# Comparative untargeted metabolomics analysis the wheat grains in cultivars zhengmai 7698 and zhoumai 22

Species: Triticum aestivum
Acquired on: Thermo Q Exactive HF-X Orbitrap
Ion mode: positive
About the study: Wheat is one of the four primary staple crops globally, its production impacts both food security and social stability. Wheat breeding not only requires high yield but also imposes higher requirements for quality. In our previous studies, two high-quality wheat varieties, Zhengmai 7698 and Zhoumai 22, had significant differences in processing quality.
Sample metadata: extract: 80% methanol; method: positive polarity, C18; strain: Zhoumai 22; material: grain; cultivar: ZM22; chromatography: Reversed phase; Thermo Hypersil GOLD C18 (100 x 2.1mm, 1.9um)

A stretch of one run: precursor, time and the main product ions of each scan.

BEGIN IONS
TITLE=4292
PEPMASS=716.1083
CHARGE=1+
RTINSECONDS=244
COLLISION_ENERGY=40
60.011 27
123.150 33
193.242 32
219.758 100
313.235 32
358.932 31
END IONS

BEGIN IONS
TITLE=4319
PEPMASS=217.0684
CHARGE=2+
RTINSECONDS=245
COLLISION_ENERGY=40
55.935 14
102.949 12
114.985 24
130.979 31
138.994 24
140.964 12
158.974 100
170.914 16
172.991 14
176.984 51
177.956 29
183.912 54
188.925 20
199.945 13
201.922 23
202.963 30
217.068 17
300.958 21
END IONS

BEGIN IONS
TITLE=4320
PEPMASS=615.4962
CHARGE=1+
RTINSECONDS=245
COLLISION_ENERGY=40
106.957 12
118.965 12
176.840 13
300.941 13
300.974 23
444.784 12
615.494 100
END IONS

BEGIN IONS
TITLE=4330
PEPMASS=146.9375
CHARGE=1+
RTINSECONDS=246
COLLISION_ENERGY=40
62.380 84
83.427 70
90.948 100
115.963 55
120.848 58
121.174 70
END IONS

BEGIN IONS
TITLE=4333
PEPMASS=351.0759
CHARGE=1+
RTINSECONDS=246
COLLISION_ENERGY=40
115.039 27
190.032 25
215.144 26
215.182 100
215.232 27
256.053 36
300.970 27
END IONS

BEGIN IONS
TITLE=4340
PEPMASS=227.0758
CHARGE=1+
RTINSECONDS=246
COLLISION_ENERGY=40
55.935 35
90.977 5
130.982 11
144.997 14
167.070 7
168.926 7
169.933 5
183.912 100
185.029 10
185.928 6
187.045 5
196.921 6
201.923 53
203.939 9
209.928 9
213.923 11
216.759 12
219.934 13
END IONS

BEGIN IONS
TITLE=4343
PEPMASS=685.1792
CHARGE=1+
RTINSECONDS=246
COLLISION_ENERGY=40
54.054 39
56.010 32
241.193 36
300.942 97
300.984 100
322.847 33
496.150 40
519.037 51
685.184 58
END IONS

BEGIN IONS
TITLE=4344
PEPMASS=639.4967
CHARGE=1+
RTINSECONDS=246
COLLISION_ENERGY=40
63.344 21
77.629 21
107.735 27
114.076 20
117.361 21
221.545 43
221.566 47
300.944 43
639.499 100
END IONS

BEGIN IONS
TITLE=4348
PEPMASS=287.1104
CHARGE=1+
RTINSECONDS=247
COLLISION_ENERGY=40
55.935 16
57.071 6
70.066 9
81.034 13
84.960 6
208.885 7
213.052 7
216.891 7
244.887 6
261.890 10
263.907 10
273.889 6
287.110 100
END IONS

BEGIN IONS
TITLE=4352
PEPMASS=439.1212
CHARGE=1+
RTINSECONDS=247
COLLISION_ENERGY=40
51.036 18
300.960 31
428.355 20
439.120 100
END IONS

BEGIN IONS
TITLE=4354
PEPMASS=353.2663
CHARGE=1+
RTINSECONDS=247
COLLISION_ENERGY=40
214.064 100
214.090 44
300.966 41
353.267 32
END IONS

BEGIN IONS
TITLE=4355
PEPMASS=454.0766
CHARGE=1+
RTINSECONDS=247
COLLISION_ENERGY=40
116.020 23
181.966 22
214.034 43
214.072 100
214.113 30
292.025 34
300.941 24
300.978 34
378.026 26
END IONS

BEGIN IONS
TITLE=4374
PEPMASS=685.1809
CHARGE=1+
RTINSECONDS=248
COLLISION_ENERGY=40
62.461 33
62.464 21
148.779 19
168.736 17
300.976 100
367.496 20
685.182 35
END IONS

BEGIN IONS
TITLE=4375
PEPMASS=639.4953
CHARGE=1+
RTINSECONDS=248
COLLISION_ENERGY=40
52.048 15
141.852 13
211.760 15
216.165 62
216.191 82
289.254 15
300.971 46
633.173 16
639.495 100
END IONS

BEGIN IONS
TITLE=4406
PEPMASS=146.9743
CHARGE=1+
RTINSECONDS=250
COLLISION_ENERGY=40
62.371 100
63.669 60
69.351 55
84.814 70
84.821 57
104.774 56
109.477 57
114.441 67
118.206 59
END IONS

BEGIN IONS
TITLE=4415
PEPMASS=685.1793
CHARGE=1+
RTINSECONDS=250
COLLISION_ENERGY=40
145.140 43
300.972 82
365.326 46
685.183 100
END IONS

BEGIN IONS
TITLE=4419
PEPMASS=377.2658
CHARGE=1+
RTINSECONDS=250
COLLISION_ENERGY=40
176.171 22
300.963 55
377.266 100
END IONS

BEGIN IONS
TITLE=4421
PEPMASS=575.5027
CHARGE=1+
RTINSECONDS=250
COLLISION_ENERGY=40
53.929 17
67.055 32
71.086 22
78.005 19
81.070 49
95.086 35
214.902 19
300.963 41
343.360 22
575.505 100
END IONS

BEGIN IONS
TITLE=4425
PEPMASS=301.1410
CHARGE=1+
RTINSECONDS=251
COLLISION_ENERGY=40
55.935 19
138.836 13
216.147 15
217.122 100
250.808 12
258.052 15
286.048 22
END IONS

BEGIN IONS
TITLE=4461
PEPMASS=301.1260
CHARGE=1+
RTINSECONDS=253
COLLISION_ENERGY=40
55.935 55
72.937 62
108.886 63
253.933 55
258.051 100
273.027 82
286.044 70
291.036 54
END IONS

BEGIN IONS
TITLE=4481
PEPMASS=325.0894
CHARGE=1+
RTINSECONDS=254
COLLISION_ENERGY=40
54.017 6
108.924 8
128.007 7
217.839 25
217.865 22
300.976 9
325.090 100
END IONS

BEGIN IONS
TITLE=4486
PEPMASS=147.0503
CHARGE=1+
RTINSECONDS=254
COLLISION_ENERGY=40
58.177 48
62.373 100
71.963 53
74.953 73
78.685 54
81.117 52
86.362 58
120.396 54
END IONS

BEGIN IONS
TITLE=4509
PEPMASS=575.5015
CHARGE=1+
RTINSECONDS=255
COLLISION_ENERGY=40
67.055 30
71.086 15
81.070 24
95.086 25
193.919 13
213.221 14
300.975 29
366.082 16
372.372 13
575.504 100
END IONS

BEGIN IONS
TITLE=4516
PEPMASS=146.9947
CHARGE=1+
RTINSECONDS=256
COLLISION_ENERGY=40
50.597 43
56.943 45
62.376 100
83.840 38
90.948 47
101.260 45
END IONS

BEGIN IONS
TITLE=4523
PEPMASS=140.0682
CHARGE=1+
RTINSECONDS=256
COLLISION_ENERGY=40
80.945 79
125.023 100
130.982 68
END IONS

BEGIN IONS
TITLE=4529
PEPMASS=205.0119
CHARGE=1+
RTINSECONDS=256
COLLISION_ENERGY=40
58.066 100
108.081 3
146.060 3
160.076 2
176.982 2
190.996 7
191.972 2
205.013 4
END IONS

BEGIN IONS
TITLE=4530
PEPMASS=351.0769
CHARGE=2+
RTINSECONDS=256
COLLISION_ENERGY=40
62.382 20
69.034 19
75.750 12
96.033 13
97.029 20
146.592 14
215.922 100
215.948 19
256.053 52
282.529 13
300.963 42
END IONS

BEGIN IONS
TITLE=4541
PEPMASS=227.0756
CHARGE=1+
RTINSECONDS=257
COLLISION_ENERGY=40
55.935 30
90.977 7
130.982 10
144.998 11
167.071 8
168.925 6
169.933 6
183.912 100
185.029 9
185.928 6
187.045 7
196.921 7
201.923 52
203.939 10
209.928 8
213.923 11
217.788 12
219.933 12
END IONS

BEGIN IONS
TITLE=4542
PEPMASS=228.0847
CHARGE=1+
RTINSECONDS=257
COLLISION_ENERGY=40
55.935 31
70.066 15
142.086 22
168.925 7
169.933 6
181.932 3
183.912 100
185.928 5
186.936 4
196.920 7
201.923 47
203.939 10
209.928 7
211.908 4
213.922 12
214.931 4
219.933 13
228.084 6
END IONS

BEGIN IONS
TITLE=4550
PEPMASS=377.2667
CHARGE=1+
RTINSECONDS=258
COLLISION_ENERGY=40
214.800 100
300.946 18
377.268 26
END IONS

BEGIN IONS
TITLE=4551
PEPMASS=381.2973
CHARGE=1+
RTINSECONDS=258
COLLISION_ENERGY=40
221.855 31
235.061 29
300.962 74
381.297 100
END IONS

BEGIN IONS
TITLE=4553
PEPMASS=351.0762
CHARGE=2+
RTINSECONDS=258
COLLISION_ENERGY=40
66.266 24
69.518 27
69.737 30
71.204 26
83.111 26
95.231 24
97.029 42
100.811 25
138.064 30
158.996 29
215.166 65
215.203 79
221.540 66
221.563 65
256.053 100
300.965 57
435.355 29
END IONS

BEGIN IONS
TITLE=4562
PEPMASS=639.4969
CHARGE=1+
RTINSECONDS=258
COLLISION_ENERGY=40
215.156 100
300.966 34
337.062 9
639.496 57
END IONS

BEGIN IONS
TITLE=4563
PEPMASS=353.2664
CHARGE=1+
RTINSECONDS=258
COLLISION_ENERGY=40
59.051 26
138.952 28
209.064 29
300.952 51
300.984 32
353.267 100
END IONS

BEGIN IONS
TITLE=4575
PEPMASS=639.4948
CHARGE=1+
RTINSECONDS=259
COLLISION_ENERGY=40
50.370 13
59.103 13
62.460 11
84.132 15
101.226 13
103.723 13
160.586 16
217.394 16
221.509 14
221.540 26
221.562 34
300.957 42
639.500 100
END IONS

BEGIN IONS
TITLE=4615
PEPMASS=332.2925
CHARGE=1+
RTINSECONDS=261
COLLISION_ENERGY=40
50.984 14
217.187 25
217.212 100
218.136 16
300.942 18
300.975 25
332.291 23
END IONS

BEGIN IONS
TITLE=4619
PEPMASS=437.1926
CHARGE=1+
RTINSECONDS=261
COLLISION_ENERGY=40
79.960 17
96.994 21
214.128 24
214.171 36
214.212 100
214.249 41
268.136 21
300.952 26
437.191 94
END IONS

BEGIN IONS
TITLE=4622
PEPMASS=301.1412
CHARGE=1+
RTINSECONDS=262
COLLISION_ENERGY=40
59.080 12
67.065 11
217.123 100
230.058 16
253.926 14
258.053 27
273.028 24
286.045 15
291.038 15
END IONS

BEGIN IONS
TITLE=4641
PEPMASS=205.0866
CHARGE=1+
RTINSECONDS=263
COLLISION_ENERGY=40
58.066 100
108.081 3
146.060 3
160.076 2
177.956 3
190.997 6
191.972 3
END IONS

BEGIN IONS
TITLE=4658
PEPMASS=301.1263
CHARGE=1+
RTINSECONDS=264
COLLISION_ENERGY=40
84.960 17
216.128 100
229.048 17
258.052 17
273.028 28
286.047 22
291.041 12
END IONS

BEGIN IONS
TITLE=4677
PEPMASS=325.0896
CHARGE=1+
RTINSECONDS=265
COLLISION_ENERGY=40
167.086 5
263.891 4
300.944 4
300.976 8
325.090 100
END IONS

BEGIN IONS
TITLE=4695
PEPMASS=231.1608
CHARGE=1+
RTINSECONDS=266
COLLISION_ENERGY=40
55.935 25
70.066 15
84.960 14
143.090 7
144.091 10
158.974 11
170.915 9
177.957 6
183.912 54
185.928 8
199.945 6
201.923 21
203.940 9
213.923 32
213.960 8
217.954 17
217.988 10
231.161 100
END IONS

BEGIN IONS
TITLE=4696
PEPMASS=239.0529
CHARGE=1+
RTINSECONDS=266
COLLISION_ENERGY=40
55.055 28
55.935 47
81.070 34
84.960 100
95.086 42
174.903 32
181.917 62
183.913 33
192.151 30
210.885 46
220.907 41
224.929 67
224.965 33
226.923 33
233.067 30
239.054 93
END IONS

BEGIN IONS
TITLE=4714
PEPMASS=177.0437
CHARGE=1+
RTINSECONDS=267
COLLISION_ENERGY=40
55.935 17
56.943 29
70.959 30
72.938 24
74.953 9
84.960 24
90.948 21
100.969 11
105.935 19
114.984 49
116.964 12
130.979 100
131.002 10
132.995 27
148.990 42
149.011 16
158.974 19
160.076 26
END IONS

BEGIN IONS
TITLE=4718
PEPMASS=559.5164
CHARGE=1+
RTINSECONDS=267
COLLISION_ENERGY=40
102.923 16
300.953 29
458.305 23
559.511 100
END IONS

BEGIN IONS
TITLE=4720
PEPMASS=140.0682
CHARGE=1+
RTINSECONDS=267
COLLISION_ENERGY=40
50.939 42
116.966 72
125.024 100
130.982 91
END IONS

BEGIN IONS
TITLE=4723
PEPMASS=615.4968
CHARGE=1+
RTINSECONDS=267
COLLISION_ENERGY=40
68.091 14
119.900 12
135.834 13
217.170 100
300.966 29
411.115 12
615.493 90
END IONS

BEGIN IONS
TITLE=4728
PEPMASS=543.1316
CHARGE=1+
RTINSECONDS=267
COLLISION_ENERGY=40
60.890 9
75.875 9
77.924 10
216.141 100
249.200 10
300.963 26
543.130 19
END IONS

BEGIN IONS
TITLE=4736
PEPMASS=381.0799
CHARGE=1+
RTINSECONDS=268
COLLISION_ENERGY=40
71.011 12
97.029 11
127.115 10
141.024 11
168.877 11
216.809 100
300.974 25
342.164 12
381.079 55
END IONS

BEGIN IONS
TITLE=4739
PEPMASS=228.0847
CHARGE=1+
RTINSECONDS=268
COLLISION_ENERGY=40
55.935 32
70.066 17
142.086 28
168.925 7
169.933 5
181.933 5
183.912 100
185.929 6
186.936 4
196.920 8
201.923 47
203.939 11
209.928 7
211.907 4
213.923 12
214.930 6
219.934 12
228.084 8
END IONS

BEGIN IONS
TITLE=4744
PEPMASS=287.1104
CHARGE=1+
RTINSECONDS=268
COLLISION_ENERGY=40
55.935 5
70.066 4
72.948 3
81.034 4
84.960 4
208.884 5
226.895 8
233.269 4
243.885 4
263.905 7
279.175 4
287.110 100
END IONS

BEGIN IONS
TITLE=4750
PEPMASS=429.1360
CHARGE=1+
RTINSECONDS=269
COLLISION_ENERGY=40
55.892 11
74.988 10
124.029 10
133.021 11
136.061 24
152.057 11
214.210 10
214.245 20
231.191 11
300.961 19
429.138 100
END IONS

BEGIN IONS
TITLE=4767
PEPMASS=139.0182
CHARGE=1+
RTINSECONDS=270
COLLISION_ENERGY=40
50.679 70
70.784 74
83.393 81
89.989 76
107.757 100
125.023 89
END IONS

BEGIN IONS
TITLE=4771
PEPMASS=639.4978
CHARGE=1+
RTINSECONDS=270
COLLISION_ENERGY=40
95.068 6
207.918 6
214.232 100
224.186 7
300.940 12
300.979 13
639.500 31
END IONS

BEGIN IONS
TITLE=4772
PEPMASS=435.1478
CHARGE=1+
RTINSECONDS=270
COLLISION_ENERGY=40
113.007 9
191.140 10
208.256 9
214.181 11
214.219 43
214.258 19
300.979 18
435.147 100
END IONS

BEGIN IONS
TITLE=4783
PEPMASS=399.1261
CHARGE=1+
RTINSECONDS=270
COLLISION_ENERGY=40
98.854 11
119.033 12
136.061 50
205.872 12
300.967 18
399.127 100
END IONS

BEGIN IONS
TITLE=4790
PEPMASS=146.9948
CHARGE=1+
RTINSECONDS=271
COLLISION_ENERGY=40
56.159 54
57.505 61
85.610 60
86.278 55
90.949 62
100.645 75
103.940 100
END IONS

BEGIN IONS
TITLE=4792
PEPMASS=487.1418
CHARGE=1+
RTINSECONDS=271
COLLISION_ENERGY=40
113.925 12
237.833 12
241.032 12
300.955 44
395.422 12
487.142 100
END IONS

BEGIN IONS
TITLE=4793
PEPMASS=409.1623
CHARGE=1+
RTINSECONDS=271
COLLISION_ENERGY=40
94.066 15
217.025 21
217.051 100
231.227 18
300.950 24
336.802 16
409.161 96
END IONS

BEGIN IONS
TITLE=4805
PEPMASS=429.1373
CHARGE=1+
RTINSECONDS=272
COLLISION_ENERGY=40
112.119 7
136.062 17
143.161 6
144.121 6
152.057 14
161.102 7
183.808 6
214.259 28
267.125 6
271.808 8
300.940 5
429.137 100
END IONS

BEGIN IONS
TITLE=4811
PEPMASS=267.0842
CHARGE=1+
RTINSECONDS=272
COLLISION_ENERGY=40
55.935 4
72.938 4
84.960 6
136.062 34
150.055 100
151.058 5
152.057 99
177.055 8
180.889 9
197.892 8
208.884 16
216.102 6
216.129 17
226.894 15
236.878 10
253.880 16
254.889 8
267.086 17
END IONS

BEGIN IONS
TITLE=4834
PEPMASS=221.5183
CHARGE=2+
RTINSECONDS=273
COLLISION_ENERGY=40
58.066 100
74.061 4
90.948 4
104.107 15
130.065 29
132.044 15
148.076 8
157.076 20
158.060 45
160.076 6
161.961 6
175.087 81
175.977 4
176.090 8
203.082 17
204.066 6
217.380 4
217.406 4
END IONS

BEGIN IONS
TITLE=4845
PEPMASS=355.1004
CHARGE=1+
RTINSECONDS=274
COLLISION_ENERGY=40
101.083 8
144.960 7
175.980 8
176.071 12
196.954 10
211.977 13
239.264 8
253.988 14
263.244 8
300.960 50
355.102 100
END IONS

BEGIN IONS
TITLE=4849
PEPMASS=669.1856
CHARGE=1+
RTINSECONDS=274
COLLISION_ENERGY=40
112.019 30
191.825 27
300.950 63
468.000 30
505.707 34
648.723 32
669.179 100
END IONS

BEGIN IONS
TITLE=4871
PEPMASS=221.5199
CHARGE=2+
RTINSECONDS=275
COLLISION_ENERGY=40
55.935 4
58.066 100
74.061 5
90.948 4
102.948 3
104.107 11
105.935 4
111.080 3
130.065 14
132.044 9
148.076 7
157.076 10
158.060 22
160.076 6
161.961 5
163.977 4
175.087 40
203.082 9
END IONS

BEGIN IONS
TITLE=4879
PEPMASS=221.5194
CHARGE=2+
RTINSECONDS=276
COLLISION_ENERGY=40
55.935 5
58.066 100
74.061 5
104.107 11
105.935 6
111.081 4
130.065 13
132.045 8
148.076 7
157.076 11
158.060 24
160.076 7
161.961 7
175.087 38
175.977 6
176.090 4
203.082 8
216.215 11
END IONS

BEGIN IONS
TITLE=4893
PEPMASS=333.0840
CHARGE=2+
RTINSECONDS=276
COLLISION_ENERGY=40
52.400 27
85.029 46
97.029 26
98.975 32
127.039 31
136.062 31
186.041 27
215.436 100
215.472 52
221.544 65
221.567 37
234.991 56
236.045 76
242.056 33
254.526 26
281.500 27
317.067 27
454.767 26
END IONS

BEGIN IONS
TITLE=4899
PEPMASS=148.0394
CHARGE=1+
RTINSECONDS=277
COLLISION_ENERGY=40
62.380 35
84.960 100
102.001 25
END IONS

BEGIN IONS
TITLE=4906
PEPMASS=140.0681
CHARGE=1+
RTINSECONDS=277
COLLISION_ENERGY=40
70.604 65
77.095 57
96.867 65
106.634 56
124.504 56
125.023 100
END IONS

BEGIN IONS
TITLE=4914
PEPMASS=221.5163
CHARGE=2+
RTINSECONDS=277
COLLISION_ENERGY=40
58.066 100
74.060 4
90.948 5
104.107 11
111.081 4
130.066 7
132.045 5
148.076 6
157.076 4
158.060 10
160.076 7
161.961 7
163.977 4
174.901 4
175.087 16
175.977 5
193.159 4
203.082 4
END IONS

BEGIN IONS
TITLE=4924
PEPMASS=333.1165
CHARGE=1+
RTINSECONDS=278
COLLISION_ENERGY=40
55.935 7
85.029 7
97.029 13
98.976 15
136.062 8
139.084 10
170.033 8
171.063 11
182.033 8
219.017 9
234.990 13
236.045 17
242.055 16
252.057 17
263.061 11
300.976 13
317.072 8
333.120 100
END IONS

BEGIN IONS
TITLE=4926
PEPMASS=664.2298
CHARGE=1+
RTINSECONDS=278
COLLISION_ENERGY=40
97.028 38
300.959 100
301.022 33
605.413 36
END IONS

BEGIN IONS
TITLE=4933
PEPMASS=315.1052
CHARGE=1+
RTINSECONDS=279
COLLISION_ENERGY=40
59.090 7
70.066 9
84.960 7
104.017 6
151.036 6
152.071 10
155.844 6
170.081 15
297.875 6
300.063 7
300.949 13
300.983 10
315.108 100
END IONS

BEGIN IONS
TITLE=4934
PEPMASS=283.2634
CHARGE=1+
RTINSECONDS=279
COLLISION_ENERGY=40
55.055 44
57.071 57
69.071 85
70.066 100
81.070 43
83.086 64
84.960 81
85.029 49
97.101 67
105.055 43
113.870 45
121.029 56
152.056 84
248.245 53
253.866 45
255.881 57
266.257 61
269.897 54
END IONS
